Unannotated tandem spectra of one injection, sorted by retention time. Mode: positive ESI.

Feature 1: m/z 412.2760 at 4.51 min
100.113 ... 9, 111.045 ... 4, 112.114 ... 24, 114.092 ... 100, 148.123 ... 6, 155.135 ... 4, 162.120 ... 3, 196.170 ... 14, 209.159 ... 6, 209.171 ... 5, 210.142 ... 5, 210.151 ... 19, 211.159 ... 5, 212.176 ... 5, 213.197 ... 12, 220.191 ... 4, 223.147 ... 4, 224.131 ... 4, 227.177 ... 7, 228.164 ... 6, 268.216 ... 3, 309.270 ... 3, 322.247 ... 4, 323.240 ... 7, 326.277 ... 5, 341.246 ... 6, 412.273 ... 5

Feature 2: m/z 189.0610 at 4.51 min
77.040 ... 9, 91.052 ... 12, 91.058 ... 31, 103.055 ... 16, 105.070 ... 40, 107.050 ... 35, 115.055 ... 60, 117.070 ... 7, 119.048 ... 12, 119.089 ... 9, 121.063 ... 14, 127.055 ... 22, 128.063 ... 100, 129.065 ... 8, 131.051 ... 82, 131.088 ... 9, 132.056 ... 60, 133.066 ... 44, 133.078 ... 6, 141.069 ... 10, 141.076 ... 14, 143.049 ... 18, 143.090 ... 6, 144.055 ... 13, 145.065 ... 36, 145.073 ... 6, 146.073 ... 28, 147.043 ... 8, 147.077 ... 11, 152.063 ... 34, 153.066 ... 14, 160.053 ... 92, 161.061 ... 36, 161.097 ... 14, 171.080 ... 17, 174.069 ... 54

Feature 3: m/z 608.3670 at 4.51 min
87.045 ... 4, 89.060 ... 46, 131.072 ... 6, 133.086 ... 100, 175.099 ... 6, 177.113 ... 39, 221.139 ... 6, 265.166 ... 3, 591.361 ... 14, 592.366 ... 4, 608.372 ... 23

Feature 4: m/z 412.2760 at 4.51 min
96.079 ... 5, 96.085 ... 5, 100.117 ... 9, 111.046 ... 5, 112.113 ... 12, 114.092 ... 100, 115.094 ... 5, 128.078 ... 3, 131.122 ... 8, 148.123 ... 6, 155.130 ... 5, 155.139 ... 6, 162.121 ... 3, 182.154 ... 5, 196.172 ... 12, 206.119 ... 5, 209.163 ... 10, 210.149 ... 19, 213.196 ... 7, 227.174 ... 14, 228.161 ... 5, 241.156 ... 3, 268.214 ... 6, 309.260 ... 5, 322.253 ... 15, 323.233 ... 9, 326.284 ... 7, 327.286 ... 4, 340.266 ... 5, 341.259 ... 4, 395.259 ... 3, 412.272 ... 5

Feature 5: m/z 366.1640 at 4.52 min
98.061 ... 6, 98.068 ... 4, 105.033 ... 25, 105.039 ... 9, 108.045 ... 10, 108.083 ... 4, 109.027 ... 4, 109.035 ... 4, 110.095 ... 7, 112.113 ... 34, 114.094 ... 5, 126.056 ... 100, 127.061 ... 7, 144.068 ... 4, 166.126 ... 4, 208.134 ... 71, 209.136 ... 8, 237.120 ... 3, 249.074 ... 9, 266.106 ... 4, 284.132 ... 5, 330.171 ... 26, 331.174 ... 7, 348.181 ... 35, 349.181 ... 8

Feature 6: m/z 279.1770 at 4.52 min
69.045 ... 10, 115.051 ... 88, 123.097 ... 4, 151.121 ... 4, 179.120 ... 16, 197.129 ... 100, 198.134 ... 9, 201.047 ... 26, 262.181 ... 3

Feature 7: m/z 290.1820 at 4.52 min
107.050 ... 3, 112.114 ... 5, 114.093 ... 4, 135.084 ... 12, 162.127 ... 6, 163.119 ... 6, 163.128 ... 14, 173.102 ... 3, 190.124 ... 82, 191.119 ... 21, 191.130 ... 9, 208.135 ... 100, 209.128 ... 10, 209.139 ... 13, 273.200 ... 6

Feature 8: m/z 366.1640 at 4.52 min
83.085 ... 4, 96.086 ... 3, 98.059 ... 12, 105.033 ... 33, 105.045 ... 4, 106.037 ... 4, 108.045 ... 16, 108.084 ... 4, 109.026 ... 4, 110.093 ... 3, 112.112 ... 26, 113.113 ... 5, 114.092 ... 5, 125.061 ... 4, 126.055 ... 100, 166.122 ... 3, 178.124 ... 3, 180.139 ... 3, 190.120 ... 6, 207.063 ... 5, 208.135 ... 68, 209.139 ... 6, 249.131 ... 4, 268.126 ... 3, 330.173 ... 23, 330.189 ... 4, 331.175 ... 5, 348.179 ... 25, 349.181 ... 10

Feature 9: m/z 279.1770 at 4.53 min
69.045 ... 11, 115.051 ... 98, 123.096 ... 3, 151.125 ... 7, 179.118 ... 17, 179.128 ... 4, 197.129 ... 100, 198.134 ... 7, 201.048 ... 28

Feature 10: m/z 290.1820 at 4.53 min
95.060 ... 4, 112.116 ... 6, 114.092 ... 6, 120.082 ... 3, 135.083 ... 19, 162.128 ... 3, 163.085 ... 3, 163.124 ... 32, 190.124 ... 100, 191.120 ... 35, 208.134 ... 97, 209.133 ... 20, 273.197 ... 4

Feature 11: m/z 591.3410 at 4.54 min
87.044 ... 7, 89.060 ... 65, 133.086 ... 100, 134.088 ... 3, 177.113 ... 23

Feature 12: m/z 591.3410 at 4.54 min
87.046 ... 4, 89.060 ... 59, 131.070 ... 7, 133.086 ... 100, 134.086 ... 3, 177.114 ... 22

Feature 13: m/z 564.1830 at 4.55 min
135.081 ... 100, 136.083 ... 5, 195.049 ... 10, 221.064 ... 15, 241.085 ... 9, 256.110 ... 51, 257.065 ... 12, 257.115 ... 5, 289.092 ... 27, 290.094 ... 3, 315.108 ... 5, 324.091 ... 63, 325.096 ... 9, 332.133 ... 34, 333.136 ... 7, 418.134 ... 6, 435.159 ... 22, 436.168 ... 4, 489.169 ... 14, 490.174 ... 5

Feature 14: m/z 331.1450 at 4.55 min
83.088 ... 4, 103.057 ... 4, 112.114 ... 27, 120.081 ... 100, 120.091 ... 13, 121.086 ... 6, 130.051 ... 4, 135.087 ... 4, 147.079 ... 7, 149.061 ... 4, 166.088 ... 37, 167.096 ... 3, 167.154 ... 3, 167.163 ... 4, 194.165 ... 4, 196.186 ... 4, 201.101 ... 5, 201.111 ... 21, 204.139 ... 5, 212.178 ... 28, 215.082 ... 6, 215.094 ... 8, 215.123 ... 3, 221.165 ... 3, 229.107 ... 8, 230.187 ... 16, 231.124 ... 4, 231.186 ... 4, 233.136 ... 4, 249.123 ... 10, 249.133 ... 6, 250.148 ... 13, 259.152 ... 8, 273.132 ... 65, 274.138 ... 5, 286.214 ... 4

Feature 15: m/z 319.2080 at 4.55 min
109.076 ... 31, 112.112 ... 3, 137.071 ... 100, 138.075 ... 6, 219.150 ... 77, 220.153 ... 9, 237.161 ... 12

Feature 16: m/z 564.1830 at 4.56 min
135.081 ... 100, 136.084 ... 4, 195.049 ... 11, 221.065 ... 16, 241.088 ... 14, 256.111 ... 42, 257.064 ... 13, 257.114 ... 5, 289.090 ... 24, 290.091 ... 3, 315.103 ... 5, 324.091 ... 59, 325.097 ... 7, 332.134 ... 31, 333.141 ... 4, 418.136 ... 7, 435.159 ... 22, 436.162 ... 6, 489.169 ... 16, 490.175 ... 5

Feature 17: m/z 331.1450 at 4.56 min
112.113 ... 14, 120.081 ... 100, 121.091 ... 3, 130.054 ... 4, 166.087 ... 40, 166.124 ... 5, 167.092 ... 3, 201.110 ... 10, 203.119 ... 8, 204.132 ... 3, 212.174 ... 5, 215.091 ... 16, 230.186 ... 9, 249.126 ... 10, 250.143 ... 7, 259.156 ... 3, 273.132 ... 28, 274.137 ... 6

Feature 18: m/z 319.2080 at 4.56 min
109.077 ... 20, 137.072 ... 100, 138.072 ... 4, 219.150 ... 75, 220.153 ... 10, 221.126 ... 4, 230.191 ... 5, 237.159 ... 9

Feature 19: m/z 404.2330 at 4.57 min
90.055 ... 4, 109.029 ... 5, 112.112 ... 100, 127.040 ... 9, 145.049 ... 8, 152.107 ... 4, 172.134 ... 50, 173.135 ... 4, 187.058 ... 6, 216.091 ... 3, 245.100 ... 5, 259.114 ... 4, 274.168 ... 4, 280.158 ... 5, 289.125 ... 4, 298.168 ... 5, 303.142 ... 4, 316.176 ... 30, 333.190 ... 42, 347.169 ... 18

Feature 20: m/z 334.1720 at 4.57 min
74.023 ... 12, 83.086 ... 10, 85.063 ... 3, 107.050 ... 6, 112.088 ... 5, 112.113 ... 18, 114.089 ... 5, 114.096 ... 5, 129.054 ... 4, 135.081 ... 95, 136.087 ... 11, 153.066 ... 5, 156.103 ... 71, 157.110 ... 3, 161.099 ... 11, 167.122 ... 8, 171.080 ... 4, 178.122 ... 6, 179.107 ... 34, 179.117 ... 13, 180.113 ... 3, 188.106 ... 27, 188.114 ... 9, 206.117 ... 8, 206.126 ... 4, 223.148 ... 4, 232.209 ... 4, 234.112 ... 15, 235.111 ... 7, 235.144 ... 9, 249.198 ... 4, 252.131 ... 8, 253.122 ... 7, 253.156 ... 100, 305.222 ... 7, 317.223 ... 6

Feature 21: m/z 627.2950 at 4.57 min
120.082 ... 27, 146.062 ... 10, 151.114 ... 4, 180.141 ... 4, 203.086 ... 4, 208.134 ... 15, 209.143 ... 3, 221.092 ... 100, 222.097 ... 9, 226.144 ... 5, 327.204 ... 3, 353.186 ... 5, 428.222 ... 7, 446.231 ... 12

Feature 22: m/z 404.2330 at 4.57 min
109.031 ... 4, 112.113 ... 100, 114.093 ... 7, 127.039 ... 7, 127.048 ... 3, 145.053 ... 6, 172.135 ... 48, 187.057 ... 4, 201.070 ... 3, 210.148 ... 3, 234.098 ... 3, 245.101 ... 10, 259.112 ... 5, 274.171 ... 5, 280.162 ... 5, 289.128 ... 4, 303.142 ... 7, 303.173 ... 4, 316.178 ... 21, 317.178 ... 4, 322.160 ... 3, 333.190 ... 73, 347.169 ... 21, 404.238 ... 7

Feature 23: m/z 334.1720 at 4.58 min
74.023 ... 8, 83.086 ... 6, 85.067 ... 6, 95.060 ... 9, 112.114 ... 17, 114.092 ... 14, 121.026 ... 5, 121.103 ... 5, 135.082 ... 72, 136.083 ... 6, 153.066 ... 7, 156.102 ... 28, 157.097 ... 5, 167.116 ... 5, 173.045 ... 5, 178.122 ... 9, 179.103 ... 13, 179.111 ... 15, 180.109 ... 4, 188.107 ... 18, 193.133 ... 4, 206.120 ... 6, 207.148 ... 5, 222.134 ... 5, 234.115 ... 4, 234.148 ... 7, 235.148 ... 16, 236.166 ... 4, 252.123 ... 10, 252.163 ... 12, 253.120 ... 4, 253.155 ... 100, 305.218 ... 5, 305.230 ... 7, 316.201 ... 4, 317.224 ... 6

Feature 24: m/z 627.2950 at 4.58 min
120.081 ... 30, 146.061 ... 10, 151.113 ... 3, 177.106 ... 3, 180.140 ... 6, 203.083 ... 3, 208.133 ... 17, 221.092 ... 100, 222.096 ... 6, 226.142 ... 5, 327.206 ... 5, 353.190 ... 6, 428.219 ... 6, 446.230 ... 14

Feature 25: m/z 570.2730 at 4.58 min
112.112 ... 21, 133.051 ... 3, 172.133 ... 28, 280.155 ... 17, 298.166 ... 16, 316.176 ... 36, 317.180 ... 5, 430.208 ... 6, 438.249 ... 22, 439.253 ... 4, 448.218 ... 100, 449.222 ... 18

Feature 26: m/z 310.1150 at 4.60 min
83.087 ... 4, 112.112 ... 35, 130.051 ... 5, 150.020 ... 13, 172.133 ... 4, 228.067 ... 100, 228.103 ... 5, 229.065 ... 6, 229.079 ... 4

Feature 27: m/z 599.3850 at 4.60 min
114.093 ... 8, 210.146 ... 4, 224.133 ... 5, 227.176 ... 6, 228.161 ... 41, 242.139 ... 4, 245.184 ... 4, 245.196 ... 4, 259.121 ... 3, 322.252 ... 6, 323.231 ... 6, 336.230 ... 3, 337.208 ... 3, 337.224 ... 3, 338.225 ... 4, 340.262 ... 8, 341.244 ... 52, 342.242 ... 8, 355.211 ... 4, 355.225 ... 9, 358.272 ... 12, 436.316 ... 6, 436.331 ... 3, 437.326 ... 3, 450.298 ... 4, 453.352 ... 5, 454.331 ... 58, 455.331 ... 14, 455.349 ... 3, 468.311 ... 26, 469.312 ... 8, 471.355 ... 5, 563.387 ... 7, 564.383 ... 6, 581.393 ... 100, 582.396 ... 33

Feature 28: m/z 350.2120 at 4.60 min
83.091 ... 37, 96.081 ... 25, 112.112 ... 100, 114.096 ... 77, 119.051 ... 38, 126.056 ... 29, 126.133 ... 37, 133.105 ... 23, 135.077 ... 26, 136.087 ... 42, 141.072 ... 23, 145.105 ... 29, 149.025 ... 57, 166.151 ... 28, 167.133 ... 26, 169.089 ... 30, 180.138 ... 28, 199.116 ... 48, 206.123 ... 27, 210.157 ... 29, 218.158 ... 29, 232.136 ... 24, 238.156 ... 26, 239.134 ... 29, 250.155 ... 44, 251.141 ... 49, 268.166 ... 97, 268.201 ... 29, 269.153 ... 51, 279.208 ... 29, 286.190 ... 29, 332.230 ... 50, 333.227 ... 37, 333.251 ... 56, 337.078 ... 27, 341.261 ... 28

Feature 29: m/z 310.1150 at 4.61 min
112.042 ... 5, 112.113 ... 69, 130.051 ... 10, 150.019 ... 12, 184.133 ... 10, 194.117 ... 8, 212.130 ... 16, 228.066 ... 100, 228.104 ... 14, 229.071 ... 11, 229.102 ... 4

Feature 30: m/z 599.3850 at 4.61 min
114.089 ... 11, 114.095 ... 8, 209.173 ... 4, 210.147 ... 4, 228.161 ... 52, 229.158 ... 4, 242.145 ... 6, 244.213 ... 3, 285.076 ... 4, 322.251 ... 3, 322.263 ... 3, 323.235 ... 7, 337.222 ... 6, 340.260 ... 13, 341.245 ... 69, 342.242 ... 4, 342.260 ... 5, 354.238 ... 4, 355.230 ... 12, 356.231 ... 5, 358.271 ... 17, 358.285 ... 5, 436.311 ... 4, 449.333 ... 4, 454.329 ... 74, 454.359 ... 6, 455.328 ... 13, 468.309 ... 23, 469.315 ... 8, 471.355 ... 9, 563.381 ... 7, 563.397 ... 3, 564.393 ... 5, 581.393 ... 100, 582.295 ... 3, 582.397 ... 38

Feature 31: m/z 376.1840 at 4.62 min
107.050 ... 4, 114.092 ... 4, 135.081 ... 100, 136.084 ... 6, 173.095 ... 13, 209.118 ... 49, 210.122 ... 7

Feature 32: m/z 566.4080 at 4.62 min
209.166 ... 6, 322.252 ... 6, 326.282 ... 5, 435.334 ... 11, 436.339 ... 4, 439.366 ... 5, 548.418 ... 100, 549.421 ... 25

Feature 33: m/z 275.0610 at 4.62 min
91.056 ... 16, 114.093 ... 22, 114.106 ... 14, 116.032 ... 15, 121.027 ... 59, 121.033 ... 95, 122.069 ... 18, 131.089 ... 18, 145.067 ... 18, 159.082 ... 30, 159.117 ... 15, 161.098 ... 40, 162.095 ... 13, 163.116 ... 13, 165.081 ... 20, 173.097 ... 20, 174.105 ... 13, 175.128 ... 15, 183.075 ... 16, 183.083 ... 21, 187.075 ... 93, 187.085 ... 32, 193.135 ... 100, 194.113 ... 42, 194.126 ... 29, 194.149 ... 19, 194.159 ... 23, 201.093 ... 58, 211.073 ... 18, 214.067 ... 13, 216.139 ... 13, 229.086 ... 39, 230.097 ... 14, 232.116 ... 15, 260.071 ... 51, 261.080 ... 15

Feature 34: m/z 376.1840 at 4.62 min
107.050 ... 7, 112.111 ... 9, 112.119 ... 5, 114.090 ... 3, 135.081 ... 100, 136.084 ... 5, 161.093 ... 3, 173.091 ... 4, 173.102 ... 12, 209.118 ... 45, 210.122 ... 5

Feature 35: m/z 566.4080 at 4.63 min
322.251 ... 4, 343.197 ... 3, 435.334 ... 11, 436.339 ... 4, 439.364 ... 8, 453.342 ... 5, 548.417 ... 100, 549.416 ... 23, 549.434 ... 14

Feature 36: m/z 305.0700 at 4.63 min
83.085 ... 11, 95.024 ... 24, 100.109 ... 5, 109.063 ... 5, 109.076 ... 9, 111.053 ... 37, 111.060 ... 24, 112.112 ... 36, 112.123 ... 7, 114.093 ... 27, 123.056 ... 41, 124.046 ... 8, 129.071 ... 7, 134.066 ... 5, 141.065 ... 49, 142.067 ... 5, 143.080 ... 6, 164.107 ... 5, 164.117 ... 5, 172.080 ... 5, 174.132 ... 5, 183.096 ... 5, 188.151 ... 5, 193.133 ... 40, 204.131 ... 5, 205.135 ... 13, 206.118 ... 26, 206.128 ... 6, 215.139 ... 6, 223.057 ... 6, 223.145 ... 100, 224.145 ... 12, 224.175 ... 9, 245.166 ... 5, 260.199 ... 5, 288.141 ... 6

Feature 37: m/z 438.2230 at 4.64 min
90.056 ... 5, 105.071 ... 7, 109.030 ... 5, 112.112 ... 100, 127.041 ... 9, 145.050 ... 13, 172.134 ... 48, 173.135 ... 3, 187.062 ... 8, 216.090 ... 4, 274.167 ... 3, 280.157 ... 8, 298.168 ... 6, 316.177 ... 49, 317.178 ... 4, 367.266 ... 6

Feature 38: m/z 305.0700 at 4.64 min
78.086 ... 11, 83.085 ... 11, 95.023 ... 12, 98.107 ... 11, 111.056 ... 33, 111.064 ... 12, 112.111 ... 47, 112.120 ... 9, 113.127 ... 11, 114.093 ... 46, 123.059 ... 29, 124.037 ... 10, 132.092 ... 11, 136.076 ... 9, 140.123 ... 9, 141.066 ... 39, 142.070 ... 9, 145.071 ... 11, 147.089 ... 9, 173.117 ... 9, 176.108 ... 17, 178.165 ... 10, 193.135 ... 24, 194.137 ... 10, 205.135 ... 17, 206.081 ... 10, 206.117 ... 34, 206.134 ... 11, 223.102 ... 10, 223.148 ... 100, 224.146 ... 23, 231.086 ... 10, 261.147 ... 11, 276.207 ... 10, 287.167 ... 14, 288.227 ... 13

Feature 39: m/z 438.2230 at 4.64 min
90.055 ... 4, 105.071 ... 7, 109.029 ... 4, 112.112 ... 100, 113.114 ... 4, 127.039 ... 7, 145.050 ... 10, 172.134 ... 50, 173.139 ... 4, 187.061 ... 8, 274.168 ... 4, 280.157 ... 10, 298.166 ... 6, 316.176 ... 51, 317.179 ... 5

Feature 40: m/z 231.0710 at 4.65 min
91.056 ... 4, 105.071 ... 4, 107.050 ... 7, 115.055 ... 11, 116.062 ... 4, 117.069 ... 8, 121.031 ... 5, 127.055 ... 15, 128.060 ... 10, 129.069 ... 9, 131.049 ... 10, 131.087 ... 8, 133.065 ... 9, 141.070 ... 10, 142.078 ... 8, 144.057 ... 17, 145.065 ... 25, 145.102 ... 10, 146.072 ... 11, 147.045 ... 5, 152.063 ... 7, 153.070 ... 8, 155.087 ... 12, 157.065 ... 66, 158.073 ... 57, 159.073 ... 4, 159.084 ... 8, 161.097 ... 28, 170.075 ... 12, 171.081 ... 84, 172.088 ... 52, 173.096 ... 40, 174.068 ... 26, 185.097 ... 18, 189.091 ... 100, 190.096 ... 11

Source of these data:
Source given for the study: cover crops
Preparation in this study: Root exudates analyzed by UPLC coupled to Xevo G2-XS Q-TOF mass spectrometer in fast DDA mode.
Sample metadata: material: root exudate
Dataset: CoverCrop RootExudates LCMS/MS DDA
